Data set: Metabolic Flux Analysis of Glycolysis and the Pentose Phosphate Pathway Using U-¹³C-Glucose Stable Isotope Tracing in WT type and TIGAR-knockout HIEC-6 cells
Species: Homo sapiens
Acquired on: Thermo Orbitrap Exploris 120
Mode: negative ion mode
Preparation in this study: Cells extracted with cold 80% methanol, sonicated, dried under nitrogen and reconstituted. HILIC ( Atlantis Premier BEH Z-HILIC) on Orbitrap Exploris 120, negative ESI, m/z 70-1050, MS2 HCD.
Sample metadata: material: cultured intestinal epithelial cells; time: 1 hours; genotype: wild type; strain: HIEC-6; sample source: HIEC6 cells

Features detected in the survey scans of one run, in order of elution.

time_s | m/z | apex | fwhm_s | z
391 | 141.0169 | 1.0e6 | 4 | -
391 | 114.9341 | 6.9e5 | 7 | -
392 | 238.8357 | 1.6e5 | 11 | -
392 | 191.9839 | 5.6e5 | 9 | -
392 | 137.8918 | 3.9e5 | 4 | -
392 | 190.9860 | 2.0e5 | 5 | -
392 | 158.9393 | 7.5e5 | 1 | -
393 | 194.9095 | 2.9e5 | 2 | 1
393 | 176.8952 | 9.3e5 | 3 | -
393 | 96.9696 | 4.7e5 | 4 | -
393 | 238.9688 | 1.7e5 | 17 | -
394 | 99.9257 | 3.9e5 | 4 | -
394 | 157.0142 | 2.0e5 | 3 | -
394 | 175.0248 | 1.9e5 | 3 | -
394 | 240.8708 | 1.8e5 | 19 | -
394 | 316.8900 | 4.6e5 | 4 | -
394 | 193.0263 | 2.3e5 | 1 | -
395 | 284.9196 | 1.9e5 | 10 | -
395 | 611.0405 | 1.8e5 | 3 | 1
395 | 196.8948 | 1.5e6 | 1 | -
395 | 191.0197 | 1.1e6 | 1 | -
396 | 689.0463 | 6.0e5 | 6 | -
396 | 554.1232 | 6.0e5 | 3 | 1
396 | 324.9145 | 1.8e5 | 5 | 1
396 | 679.0540 | 2.8e5 | 4 | 2
396 | 614.1553 | 2.3e5 | 2 | -
396 | 604.4707 | 2.0e5 | 4 | 2
396 | 335.0244 | 1.8e5 | 3 | -
396 | 394.9661 | 1.7e5 | 4 | -
396 | 613.0484 | 1.6e5 | 3 | -
396 | 128.0353 | 6.5e5 | 2 | -
396 | 427.8515 | 2.8e5 | 5 | -
396 | 133.0143 | 2.5e5 | 6 | -
396 | 296.0634 | 2.4e5 | 3 | 2
396 | 921.0382 | 1.9e5 | 2 | 2
396 | 458.9146 | 1.5e5 | 5 | -
397 | 362.9940 | 1.4e6 | 4 | 1
397 | 193.0264 | 1.0e6 | 4 | 1
397 | 306.0766 | 9.3e5 | 3 | 1
397 | 111.0088 | 8.4e5 | 3 | -
397 | 361.9962 | 7.5e5 | 4 | -
397 | 690.0445 | 6.9e5 | 6 | 1
397 | 203.0866 | 6.2e5 | 6 | -
397 | 201.0710 | 4.1e5 | 5 | -
397 | 667.5639 | 3.4e5 | 4 | -
397 | 112.0122 | 2.6e5 | 3 | -
397 | 910.0477 | 2.0e5 | 3 | 2
397 | 333.0286 | 1.7e6 | 4 | 2
397 | 272.0888 | 1.6e6 | 4 | 1
397 | 334.0259 | 7.4e5 | 4 | 2
397 | 306.0666 | 6.6e5 | 3 | 2
397 | 338.0487 | 6.0e5 | 3 | 1
397 | 274.8722 | 4.9e5 | 4 | -
397 | 671.0556 | 4.8e5 | 4 | -
397 | 111.0200 | 3.4e5 | 7 | -
397 | 197.8950 | 3.3e5 | 4 | 1
397 | 603.9710 | 3.3e5 | 5 | 1
397 | 254.0782 | 3.0e5 | 4 | 1
397 | 113.0155 | 3.0e5 | 3 | -
397 | 459.9124 | 2.9e5 | 4 | -
397 | 504.9432 | 2.7e5 | 5 | -
397 | 74.1187 | 2.5e5 | 4 | -
397 | 74.2296 | 2.4e5 | 4 | -
397 | 159.9392 | 2.4e5 | 7 | -
397 | 196.0364 | 2.1e5 | 4 | 1
397 | 232.9536 | 2.0e5 | 4 | -
397 | 173.0092 | 1.9e5 | 3 | -
397 | 114.0188 | 1.7e5 | 2 | -
397 | 538.0218 | 1.6e5 | 4 | 1
397 | 372.9269 | 1.5e5 | 2 | -
397 | 539.8788 | 1.3e6 | 6 | 1
397 | 281.0375 | 6.2e5 | 5 | -
397 | 96.9696 | 5.6e5 | 3 | -
397 | 655.1088 | 5.6e5 | 5 | 1
397 | 114.9493 | 4.0e5 | 5 | -
397 | 380.9627 | 4.0e5 | 3 | -
397 | 269.4357 | 3.0e5 | 5 | -
397 | 668.5625 | 2.6e5 | 4 | -
397 | 603.4717 | 2.6e5 | 4 | -
397 | 631.0591 | 2.5e5 | 3 | -
397 | 487.9781 | 2.0e5 | 2 | -
397 | 143.0462 | 1.9e5 | 4 | -
397 | 650.0948 | 1.9e5 | 4 | 2
397 | 709.0757 | 1.7e5 | 2 | -
397 | 733.0522 | 1.7e5 | 5 | 1
397 | 256.8616 | 1.6e5 | 4 | -
397 | 402.9949 | 5.5e5 | 4 | -
397 | 363.9916 | 4.1e5 | 3 | -
397 | 178.8843 | 3.9e5 | 4 | -
397 | 168.9893 | 3.7e5 | 5 | -
397 | 649.1015 | 2.3e5 | 4 | -
397 | 600.8973 | 1.7e5 | 5 | -
398 | 350.8604 | 1.9e5 | 12 | -
398 | 598.9021 | 3.6e5 | 6 | -
398 | 678.5545 | 2.2e5 | 4 | -
398 | 538.8810 | 3.5e5 | 7 | -
398 | 561.8607 | 3.0e5 | 7 | -
398 | 564.9518 | 2.6e5 | 4 | -
399 | 78.9590 | 8.4e5 | 5 | -
399 | 168.9893 | 3.5e5 | 5 | -
399 | 599.8999 | 2.9e5 | 7 | -
399 | 614.9621 | 1.7e5 | 4 | 2
399 | 442.0171 | 3.1e5 | 5 | -
399 | 189.0405 | 1.5e5 | 4 | -
400 | 176.8953 | 9.8e5 | 3 | -
400 | 199.8510 | 9.3e5 | 8 | -
400 | 316.7790 | 3.5e5 | 5 | -
400 | 114.9341 | 6.0e5 | 1 | -
400 | 96.9696 | 4.4e5 | 2 | -
400 | 117.9287 | 1.3e6 | 1 | -
401 | 236.9712 | 9.0e5 | 3 | -
401 | 78.9590 | 6.0e5 | 2 | -
401 | 180.8421 | 1.6e5 | 11 | -
402 | 135.8948 | 1.0e6 | 12 | -
402 | 292.8367 | 3.7e5 | 8 | -
402 | 78.9590 | 4.7e5 | 1 | -
402 | 96.9696 | 4.2e5 | 1 | -
403 | 99.9257 | 4.0e5 | 8 | -
403 | 137.8918 | 3.0e5 | 2 | -
403 | 236.9712 | 9.9e5 | 2 | -
403 | 134.0472 | 2.2e5 | 21 | -
403 | 78.9590 | 4.2e5 | 2 | -
403 | 296.8293 | 2.1e5 | 8 | -
404 | 176.8953 | 9.4e5 | 3 | -
404 | 114.9341 | 7.5e5 | 2 | -
404 | 194.9087 | 3.1e5 | 1 | -
405 | 141.0169 | 9.7e5 | 7 | -
405 | 276.8205 | 3.9e5 | 8 | -
405 | 199.8510 | 5.8e5 | 1 | -
405 | 192.9114 | 1.1e6 | 13 | -
405 | 158.9391 | 9.2e5 | 4 | -
405 | 191.9838 | 5.6e5 | 4 | -
405 | 173.1043 | 2.3e5 | 1 | -
405 | 622.9908 | 1.6e5 | 4 | 1
406 | 579.0270 | 1.6e6 | 4 | 1
406 | 601.0091 | 3.4e5 | 4 | 1
406 | 585.0473 | 3.0e5 | 4 | 1
406 | 141.0170 | 9.4e5 | 2 | -
406 | 173.1044 | 5.5e5 | 1 | -
407 | 114.9341 | 7.8e5 | 4 | -
407 | 191.9839 | 6.0e5 | 5 | -
407 | 132.9002 | 4.4e5 | 3 | -
407 | 78.9590 | 4.2e5 | 5 | -
407 | 99.9257 | 3.8e5 | 4 | -
407 | 137.8918 | 3.7e5 | 5 | -
407 | 194.9000 | 1.6e5 | 5 | -
408 | 177.8953 | 1.7e5 | 30 | -
408 | 141.0169 | 1.0e6 | 4 | -
409 | 117.9287 | 1.7e6 | 8 | -
409 | 270.8888 | 1.6e5 | 60 | -
409 | 158.9391 | 8.2e5 | 2 | -
409 | 173.1044 | 1.3e6 | 4 | 1
409 | 177.9031 | 4.1e5 | 9 | -
409 | 96.9696 | 3.6e5 | 2 | -
409 | 131.0826 | 6.7e5 | 8 | -
409 | 196.9027 | 6.4e5 | 44 | -
410 | 117.9287 | 1.7e6 | 4 | -
410 | 176.8953 | 1.2e6 | 9 | -
410 | 236.9528 | 7.7e5 | 40 | -
410 | 78.9590 | 3.1e5 | 2 | -
410 | 290.0432 | 2.1e5 | 8 | -
410 | 194.9001 | 1.9e5 | 6 | -
410 | 118.9269 | 4.5e5 | 12 | -
410 | 114.9341 | 8.6e5 | 6 | -
410 | 132.9002 | 4.3e5 | 2 | -
410 | 99.9257 | 3.7e5 | 4 | -
410 | 194.9115 | 1.7e5 | 8 | -
411 | 192.9114 | 1.4e6 | 15 | -
411 | 135.8948 | 9.4e5 | 2 | -
411 | 255.1075 | 2.1e5 | 7 | 1
412 | 99.9257 | 3.7e5 | 3 | -
412 | 137.8918 | 2.9e5 | 3 | -
413 | 236.9712 | 1.2e6 | 10 | -
413 | 194.9005 | 1.8e5 | 8 | -
413 | 194.9011 | 1.7e5 | 4 | -
414 | 99.9257 | 3.7e5 | 2 | -
414 | 116.9310 | 2.1e5 | 4 | -
415 | 135.8948 | 9.8e5 | 4 | -
415 | 132.9002 | 4.0e5 | 1 | -
415 | 137.8918 | 3.1e5 | 2 | -
415 | 158.9391 | 9.2e5 | 2 | -
416 | 176.8953 | 9.5e5 | 4 | -
416 | 191.9839 | 5.7e5 | 10 | -
416 | 99.9257 | 3.6e5 | 5 | -
416 | 178.8441 | 1.6e5 | 98 | -
416 | 117.9287 | 1.6e6 | 4 | -
416 | 137.8918 | 3.1e5 | 2 | -
417 | 78.9590 | 3.4e5 | 3 | -
417 | 96.9696 | 3.0e5 | 5 | -
418 | 135.8948 | 9.8e5 | 4 | -
418 | 194.9084 | 3.8e5 | 3 | -
418 | 114.9341 | 7.3e5 | 4 | -
418 | 132.9002 | 4.2e5 | 4 | -
418 | 141.0169 | 1.1e6 | 4 | 1
418 | 158.9391 | 8.9e5 | 3 | -
418 | 168.9893 | 3.8e5 | 13 | -
418 | 137.8918 | 3.1e5 | 1 | -
418 | 217.8539 | 1.5e6 | 25 | -
418 | 238.9688 | 1.8e5 | 99 | -
419 | 199.8510 | 3.6e5 | 14 | -
419 | 137.8918 | 3.1e5 | 2 | -
419 | 296.8293 | 1.7e5 | 13 | -
419 | 173.1044 | 2.4e5 | 6 | -
420 | 117.9287 | 1.5e6 | 2 | -
420 | 276.8205 | 3.2e5 | 12 | -
420 | 194.9093 | 3.1e5 | 1 | -
421 | 192.9116 | 8.5e5 | 2 | -
421 | 369.9250 | 1.8e5 | 83 | -
421 | 236.9712 | 1.2e6 | 11 | -
421 | 141.0169 | 1.1e6 | 2 | -
421 | 135.8948 | 9.7e5 | 6 | -
421 | 199.8510 | 3.8e5 | 12 | -
421 | 190.9860 | 2.3e5 | 25 | 1
421 | 295.8311 | 6.8e5 | 12 | -
421 | 191.9839 | 5.9e5 | 7 | -
421 | 235.9789 | 2.0e5 | 87 | -
422 | 158.9391 | 8.1e5 | 5 | -
422 | 292.8367 | 2.6e5 | 12 | -
422 | 145.0982 | 2.1e5 | 2 | -
422 | 78.9590 | 3.1e5 | 6 | -
423 | 118.9269 | 4.2e5 | 2 | -
424 | 114.9341 | 7.8e5 | 9 | -
424 | 141.0169 | 9.6e5 | 2 | -
425 | 236.9712 | 1.1e6 | 4 | -
425 | 141.0169 | 9.8e5 | 2 | -
425 | 145.0983 | 9.7e5 | 2 | -
425 | 99.9257 | 3.7e5 | 3 | -
425 | 190.9860 | 2.1e5 | 8 | -
426 | 158.9391 | 9.5e5 | 4 | 1
426 | 132.9002 | 4.3e5 | 3 | -
426 | 196.9043 | 3.8e5 | 7 | -
426 | 137.8918 | 3.2e5 | 6 | -
426 | 201.0255 | 2.4e5 | 78 | -
426 | 177.9031 | 4.0e5 | 12 | -
427 | 273.8831 | 5.3e5 | 71 | -
427 | 118.9269 | 4.6e5 | 4 | -
427 | 137.8918 | 3.6e5 | 8 | -
428 | 145.0983 | 1.3e6 | 3 | 1
428 | 176.8953 | 1.3e6 | 16 | -
428 | 132.9002 | 4.2e5 | 4 | -
428 | 99.9257 | 3.7e5 | 4 | -
428 | 322.0581 | 2.9e5 | 10 | -
428 | 227.1013 | 1.6e5 | 8 | -
428 | 118.9269 | 4.1e5 | 1 | -
428 | 78.9590 | 2.7e5 | 11 | -
429 | 238.9128 | 2.2e5 | 9 | -
429 | 194.9001 | 2.0e5 | 7 | -
429 | 117.9287 | 1.7e6 | 11 | -
429 | 158.9391 | 9.1e5 | 2 | -
429 | 114.9341 | 8.2e5 | 4 | -
429 | 196.9100 | 4.3e5 | 57 | -
429 | 194.9007 | 1.8e5 | 7 | -
430 | 191.9839 | 5.3e5 | 4 | -
430 | 96.9696 | 2.5e5 | 10 | -
430 | 135.8948 | 9.6e5 | 4 | -
430 | 238.9128 | 2.1e5 | 2 | -
431 | 132.9002 | 4.5e5 | 2 | -
431 | 196.9043 | 3.3e5 | 5 | -
432 | 194.9081 | 4.1e5 | 2 | -
433 | 158.9391 | 9.0e5 | 4 | 1
433 | 191.9839 | 5.3e5 | 11 | -
434 | 132.9002 | 4.1e5 | 1 | -
434 | 118.9269 | 4.3e5 | 4 | -
434 | 99.9257 | 3.3e5 | 2 | -
434 | 177.9031 | 2.8e5 | 22 | -
435 | 236.9712 | 1.1e6 | 22 | -
435 | 199.8510 | 3.2e5 | 3 | -
435 | 141.0169 | 9.8e5 | 1 | -
435 | 135.8950 | 8.6e5 | 2 | -
435 | 190.9860 | 1.9e5 | 6 | -
435 | 217.8541 | 1.2e6 | 3 | 1
435 | 158.9391 | 8.5e5 | 2 | -
435 | 114.9341 | 7.0e5 | 2 | -
435 | 194.9003 | 1.6e5 | 8 | -
436 | 132.9002 | 4.0e5 | 2 | -
436 | 99.9257 | 3.6e5 | 1 | -
436 | 192.9114 | 9.7e5 | 5 | -
437 | 99.9257 | 3.3e5 | 2 | -
437 | 114.9341 | 6.9e5 | 5 | -
437 | 132.9002 | 4.2e5 | 2 | -
438 | 176.8953 | 7.6e5 | 2 | -
439 | 196.9044 | 2.5e5 | 14 | -
439 | 141.0169 | 9.4e5 | 5 | -
439 | 158.9391 | 8.1e5 | 4 | -
439 | 118.9269 | 4.1e5 | 5 | -
439 | 199.8510 | 3.2e5 | 4 | -
440 | 137.8918 | 3.3e5 | 5 | -
440 | 96.9696 | 2.2e5 | 7 | -
440 | 78.9590 | 2.5e5 | 5 | -
441 | 135.8949 | 9.0e5 | 3 | 1
441 | 158.9391 | 8.2e5 | 2 | -
441 | 176.8953 | 6.9e5 | 5 | -
442 | 117.9287 | 1.4e6 | 2 | -
442 | 132.9002 | 4.3e5 | 3 | -
442 | 292.8367 | 2.6e5 | 43 | -
442 | 158.9391 | 8.1e5 | 1 | -
443 | 295.8311 | 6.6e5 | 44 | -
443 | 99.9257 | 3.2e5 | 3 | -
443 | 238.8357 | 2.1e5 | 127 | -
443 | 117.9287 | 1.5e6 | 4 | -
443 | 158.9391 | 8.2e5 | 3 | -
443 | 192.9114 | 7.7e5 | 13 | -
443 | 78.9590 | 2.2e5 | 4 | -
444 | 141.0169 | 9.7e5 | 5 | -
444 | 214.8593 | 6.5e5 | 45 | -
444 | 132.9002 | 4.0e5 | 2 | -
445 | 78.9590 | 2.0e5 | 1 | -
445 | 191.9838 | 5.3e5 | 5 | -
445 | 99.9258 | 3.2e5 | 1 | -
446 | 135.8948 | 9.1e5 | 6 | -
446 | 132.9002 | 4.8e5 | 3 | -
446 | 137.8918 | 3.1e5 | 4 | 1
446 | 194.9092 | 2.2e5 | 2 | -
446 | 190.9860 | 2.2e5 | 15 | -
446 | 217.8541 | 1.2e6 | 2 | -
446 | 276.8205 | 2.7e5 | 40 | -
446 | 240.8707 | 2.6e5 | 38 | -
446 | 338.7953 | 1.8e5 | 21 | -
447 | 234.8722 | 1.9e5 | 15 | -
447 | 78.9590 | 1.9e5 | 1 | -
447 | 135.8948 | 8.5e5 | 2 | -
447 | 337.7965 | 1.8e5 | 17 | 1
447 | 237.8712 | 1.8e5 | 21 | -
448 | 191.9839 | 5.0e5 | 37 | -
448 | 132.9002 | 4.1e5 | 4 | -
448 | 96.9696 | 1.9e5 | 3 | -
448 | 296.8293 | 1.7e5 | 37 | -
448 | 334.7975 | 1.5e5 | 18 | -
448 | 118.9269 | 3.7e5 | 5 | -
448 | 238.8701 | 2.3e5 | 17 | -
448 | 340.7960 | 2.5e5 | 20 | -
449 | 158.9391 | 8.2e5 | 7 | -
449 | 223.0283 | 5.2e5 | 78 | -
449 | 137.8918 | 2.7e5 | 2 | -
449 | 99.9257 | 3.2e5 | 2 | -
450 | 370.9227 | 2.0e5 | 75 | -
451 | 114.9341 | 6.4e5 | 1 | -
452 | 132.9002 | 3.9e5 | 5 | -
452 | 99.9257 | 3.1e5 | 5 | -
452 | 116.9725 | 2.5e5 | 7 | -
453 | 168.9894 | 4.6e5 | 24 | -
453 | 195.9058 | 1.8e6 | 2 | -
453 | 114.9341 | 6.5e5 | 4 | -
453 | 118.9269 | 3.5e5 | 2 | -
454 | 137.8918 | 2.9e5 | 3 | 1
454 | 96.9696 | 1.9e5 | 6 | -
454 | 190.9860 | 1.9e5 | 4 | -
455 | 217.8539 | 1.2e6 | 38 | -
455 | 118.9269 | 3.4e5 | 2 | -
455 | 233.8671 | 2.2e5 | 126 | -
456 | 132.9002 | 4.6e5 | 6 | -
456 | 211.9292 | 2.4e5 | 127 | -
457 | 114.9341 | 6.3e5 | 5 | -
457 | 176.8953 | 5.4e5 | 3 | -
457 | 118.9269 | 3.4e5 | 2 | -
457 | 158.9391 | 8.4e5 | 1 | -
458 | 192.9114 | 6.6e5 | 18 | -
458 | 137.8919 | 3.0e5 | 21 | -
458 | 217.0030 | 2.2e5 | 8 | -
458 | 118.9269 | 3.4e5 | 2 | -
458 | 96.9696 | 1.9e5 | 36 | -
459 | 199.8510 | 2.7e5 | 8 | -
460 | 114.9341 | 5.5e5 | 1 | -
460 | 135.8948 | 8.9e5 | 6 | -
460 | 177.9031 | 1.6e5 | 43 | -
461 | 118.9269 | 3.2e5 | 2 | -
461 | 190.9860 | 1.7e5 | 23 | -
462 | 99.9257 | 3.3e5 | 7 | -
463 | 168.9894 | 4.2e5 | 6 | -
463 | 132.9002 | 4.0e5 | 4 | -
463 | 217.0030 | 2.3e5 | 48 | -
464 | 114.9341 | 6.3e5 | 3 | -
464 | 78.9590 | 2.1e5 | 17 | -
464 | 194.9097 | 1.5e5 | 2 | 1
465 | 176.8953 | 5.2e5 | 5 | -
465 | 99.9257 | 2.9e5 | 2 | -
466 | 199.8510 | 2.6e5 | 9 | -
467 | 195.9058 | 1.6e6 | 2 | -
467 | 118.9269 | 3.6e5 | 12 | -
467 | 99.9257 | 3.1e5 | 5 | -
468 | 141.0169 | 1.0e6 | 6 | -
468 | 168.9894 | 4.2e5 | 4 | 1
468 | 114.9341 | 6.2e5 | 3 | -
469 | 132.9002 | 3.8e5 | 5 | -
469 | 120.0316 | 1.6e5 | 10 | -
470 | 114.9341 | 5.6e5 | 4 | -
471 | 73.0295 | 1.7e5 | 33 | -
471 | 117.9287 | 1.4e6 | 11 | -
471 | 176.8953 | 4.9e5 | 5 | -
471 | 168.9893 | 4.3e5 | 2 | -
472 | 132.9002 | 3.7e5 | 2 | -
473 | 114.9341 | 6.6e5 | 1 | -
473 | 99.9257 | 2.8e5 | 2 | -
473 | 132.9002 | 3.5e5 | 1 | -
473 | 135.8948 | 8.6e5 | 3 | -
473 | 85.0043 | 2.5e5 | 2 | -
473 | 218.9583 | 2.4e5 | 100 | -
474 | 199.8510 | 2.2e5 | 6 | -
474 | 195.9058 | 1.5e6 | 4 | -
474 | 116.9725 | 2.9e5 | 1 | -
